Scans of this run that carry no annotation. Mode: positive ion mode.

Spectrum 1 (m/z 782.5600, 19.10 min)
• m/z 183.9886 (0.19)
• m/z 598.4479 (0.17)
• m/z 599.4390 (0.07)
• m/z 721.6326 (0.14)
• m/z 722.4602 (1.00)
• m/z 723.3936 (0.34)

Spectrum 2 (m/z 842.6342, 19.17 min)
• m/z 184.1439 (0.11)
• m/z 657.5798 (0.04)
• m/z 659.5021 (0.13)
• m/z 783.4598 (1.00)
• m/z 784.5643 (0.80)

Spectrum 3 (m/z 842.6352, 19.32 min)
• m/z 659.5862 (0.11)
• m/z 783.5298 (1.00)
• m/z 784.5916 (0.37)

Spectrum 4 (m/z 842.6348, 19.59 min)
• m/z 184.0768 (0.10)
• m/z 782.5701 (0.13)
• m/z 783.4844 (1.00)
• m/z 784.5345 (0.78)

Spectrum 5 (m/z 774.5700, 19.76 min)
• m/z 184.0327 (0.10)
• m/z 385.2319 (0.30)
• m/z 390.2231 (1.00)
• m/z 520.2698 (0.05)
• m/z 756.4744 (0.12)

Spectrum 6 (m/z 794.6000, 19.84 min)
• m/z 184.0371 (1.00)
• m/z 185.0336 (0.16)
• m/z 526.3007 (0.04)
• m/z 527.3027 (0.07)
• m/z 611.5645 (0.09)
• m/z 735.4379 (0.50)

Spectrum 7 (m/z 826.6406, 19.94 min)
• m/z 184.0977 (0.43)
• m/z 464.1248 (0.17)
• m/z 520.2442 (0.09)
• m/z 530.7118 (0.09)
• m/z 558.2261 (0.12)
• m/z 710.2741 (0.09)
• m/z 741.5490 (0.15)
• m/z 764.8927 (0.19)
• m/z 766.4999 (0.24)
• m/z 767.4816 (1.00)
• m/z 768.5307 (0.72)
• m/z 790.9217 (0.22)
• m/z 792.2925 (0.11)
• m/z 808.6989 (0.15)

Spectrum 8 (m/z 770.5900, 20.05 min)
• m/z 184.0248 (1.00)
• m/z 185.0229 (0.29)
• m/z 186.0215 (0.10)

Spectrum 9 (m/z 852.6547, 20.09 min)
• m/z 464.3278 (0.10)
• m/z 465.3003 (0.11)
• m/z 479.3759 (0.11)
• m/z 565.3335 (0.10)
• m/z 579.5948 (0.12)
• m/z 669.7399 (0.13)
• m/z 792.6516 (0.17)
• m/z 793.5790 (0.67)
• m/z 794.6186 (1.00)
• m/z 795.6238 (0.17)
• m/z 816.6301 (0.15)
• m/z 833.9132 (0.14)
• m/z 834.7104 (0.15)
• m/z 835.5408 (0.16)

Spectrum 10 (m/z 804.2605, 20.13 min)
• m/z 237.0314 (0.24)
• m/z 533.0225 (0.04)
• m/z 754.1277 (0.11)
• m/z 755.0830 (1.00)

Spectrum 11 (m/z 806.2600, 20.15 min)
• m/z 237.0776 (0.15)
• m/z 238.0326 (0.05)
• m/z 239.0695 (0.06)
• m/z 756.4041 (0.17)
• m/z 757.1575 (1.00)

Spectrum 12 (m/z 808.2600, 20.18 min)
• m/z 163.0605 (0.05)
• m/z 184.0730 (0.19)
• m/z 237.0792 (1.00)
• m/z 238.0797 (0.50)
• m/z 239.0757 (0.69)
• m/z 240.0769 (0.15)
• m/z 241.0716 (0.05)
• m/z 311.0985 (0.04)
• m/z 313.0956 (0.05)

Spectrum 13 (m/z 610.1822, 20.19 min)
• m/z 147.0658 (0.06)
• m/z 149.0450 (0.20)
• m/z 221.0846 (0.38)
• m/z 239.0953 (0.10)
• m/z 266.9992 (0.16)
• m/z 281.0515 (0.25)
• m/z 285.0099 (0.28)
• m/z 299.0620 (0.16)
• m/z 344.9771 (0.05)
• m/z 355.0703 (1.00)
• m/z 356.0706 (0.10)
• m/z 400.9848 (0.19)
• m/z 415.0372 (0.11)
• m/z 418.9955 (0.05)

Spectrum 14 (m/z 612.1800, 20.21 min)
• m/z 149.0447 (0.23)
• m/z 221.0841 (0.38)
• m/z 223.0805 (0.15)
• m/z 266.9990 (0.11)
• m/z 281.0510 (0.18)
• m/z 283.0480 (0.14)
• m/z 285.0094 (0.16)
• m/z 287.0063 (0.13)
• m/z 299.0616 (0.12)
• m/z 355.0695 (0.65)
• m/z 356.0701 (0.45)
• m/z 357.0671 (1.00)
• m/z 402.9819 (0.19)
• m/z 417.0345 (0.14)

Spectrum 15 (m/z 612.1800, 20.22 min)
• m/z 281.0996 (0.05)
• m/z 355.0731 (0.64)
• m/z 356.0916 (0.46)
• m/z 357.0671 (1.00)
• m/z 373.1791 (0.05)
• m/z 579.0701 (0.08)

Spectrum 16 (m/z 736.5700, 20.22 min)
• m/z 184.0731 (1.00)
• m/z 185.0767 (0.25)
• m/z 186.0774 (0.10)

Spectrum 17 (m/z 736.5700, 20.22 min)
• m/z 183.9788 (1.00)
• m/z 184.9614 (0.30)
• m/z 185.9423 (0.13)

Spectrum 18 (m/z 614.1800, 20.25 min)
• m/z 149.0448 (0.19)
• m/z 221.0843 (0.23)
• m/z 222.0848 (0.12)
• m/z 223.0808 (0.29)
• m/z 283.0483 (0.23)
• m/z 287.0065 (0.20)
• m/z 301.0592 (0.13)
• m/z 355.0699 (0.22)
• m/z 356.0706 (0.30)
• m/z 357.0673 (1.00)
• m/z 358.0677 (0.50)
• m/z 359.0651 (0.63)
• m/z 402.9822 (0.13)
• m/z 404.9798 (0.14)

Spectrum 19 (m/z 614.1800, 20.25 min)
• m/z 283.0685 (0.06)
• m/z 355.0443 (0.20)
• m/z 356.0740 (0.25)
• m/z 357.0426 (1.00)
• m/z 358.0438 (0.46)
• m/z 359.0248 (0.64)
• m/z 372.9186 (0.06)
• m/z 581.0934 (0.10)
• m/z 596.9745 (0.06)

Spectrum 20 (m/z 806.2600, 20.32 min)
• m/z 184.0732 (0.24)
• m/z 237.0793 (1.00)
• m/z 238.0797 (0.28)
• m/z 239.0757 (0.28)
• m/z 311.0980 (0.05)

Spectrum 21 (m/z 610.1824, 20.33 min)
• m/z 147.0656 (0.05)
• m/z 149.0448 (0.14)
• m/z 221.0843 (0.32)
• m/z 239.0950 (0.09)
• m/z 266.9988 (0.10)
• m/z 281.0511 (0.20)
• m/z 285.0096 (0.19)
• m/z 299.0614 (0.13)
• m/z 355.0697 (1.00)
• m/z 400.9842 (0.15)
• m/z 415.0366 (0.12)
• m/z 418.9945 (0.04)

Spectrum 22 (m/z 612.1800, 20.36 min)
• m/z 149.0446 (0.20)
• m/z 221.0841 (0.35)
• m/z 223.0808 (0.15)
• m/z 266.9991 (0.10)
• m/z 281.0505 (0.15)
• m/z 283.0481 (0.13)
• m/z 285.0097 (0.17)
• m/z 287.0066 (0.14)
• m/z 299.0616 (0.10)
• m/z 355.0694 (0.61)
• m/z 356.0700 (0.37)
• m/z 357.0671 (1.00)
• m/z 402.9809 (0.16)
• m/z 417.0341 (0.12)

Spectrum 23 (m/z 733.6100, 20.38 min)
• m/z 184.0730 (1.00)
• m/z 185.0766 (0.25)
• m/z 186.0774 (0.10)

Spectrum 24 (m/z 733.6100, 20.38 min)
• m/z 184.0453 (1.00)
• m/z 185.0158 (0.33)
• m/z 186.0474 (0.11)
• m/z 715.6531 (0.18)

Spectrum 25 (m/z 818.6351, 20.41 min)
• m/z 183.9782 (0.24)
• m/z 759.6608 (0.24)
• m/z 760.5204 (1.00)

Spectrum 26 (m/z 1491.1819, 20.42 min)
• m/z 731.5366 (0.61)
• m/z 760.5275 (0.92)
• m/z 774.6320 (0.10)
• m/z 942.9280 (0.09)
• m/z 943.6047 (1.00)

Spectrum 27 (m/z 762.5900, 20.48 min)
• m/z 184.0471 (1.00)
• m/z 185.0477 (0.29)
• m/z 186.0711 (0.11)

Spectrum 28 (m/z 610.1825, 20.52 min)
• m/z 147.0655 (0.06)
• m/z 149.0448 (0.18)
• m/z 221.0842 (0.36)
• m/z 239.0950 (0.09)
• m/z 266.9988 (0.13)
• m/z 281.0510 (0.26)
• m/z 285.0096 (0.27)
• m/z 299.0613 (0.14)
• m/z 344.9763 (0.05)
• m/z 355.0696 (1.00)
• m/z 400.9843 (0.19)
• m/z 415.0368 (0.09)
• m/z 418.9955 (0.05)

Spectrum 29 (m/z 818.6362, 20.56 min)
• m/z 183.9646 (0.64)
• m/z 504.2894 (0.10)
• m/z 505.3638 (0.10)
• m/z 506.4298 (0.11)
• m/z 526.3527 (0.04)
• m/z 550.3493 (0.04)
• m/z 552.2893 (0.10)
• m/z 633.4870 (0.15)
• m/z 666.3109 (0.09)
• m/z 676.0540 (0.22)
• m/z 677.1327 (0.40)
• m/z 694.3838 (0.05)
• m/z 759.3401 (0.81)
• m/z 760.5620 (1.00)

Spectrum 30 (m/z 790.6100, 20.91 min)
• m/z 124.9997 (0.04)
• m/z 184.0733 (1.00)
• m/z 185.0769 (0.43)
• m/z 186.0777 (0.40)
• m/z 187.0812 (0.09)

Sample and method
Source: Homo sapiens
Instrument: LTQ Velos ETD
Study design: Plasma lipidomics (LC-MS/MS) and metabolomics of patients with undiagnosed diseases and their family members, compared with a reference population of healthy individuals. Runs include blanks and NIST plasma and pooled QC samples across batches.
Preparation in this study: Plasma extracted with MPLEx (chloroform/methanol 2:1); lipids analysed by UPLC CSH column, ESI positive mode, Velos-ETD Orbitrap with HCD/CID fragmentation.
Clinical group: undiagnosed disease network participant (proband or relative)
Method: LC-MS/MS lipidomics, positive mode
Material: blood plasma
Study: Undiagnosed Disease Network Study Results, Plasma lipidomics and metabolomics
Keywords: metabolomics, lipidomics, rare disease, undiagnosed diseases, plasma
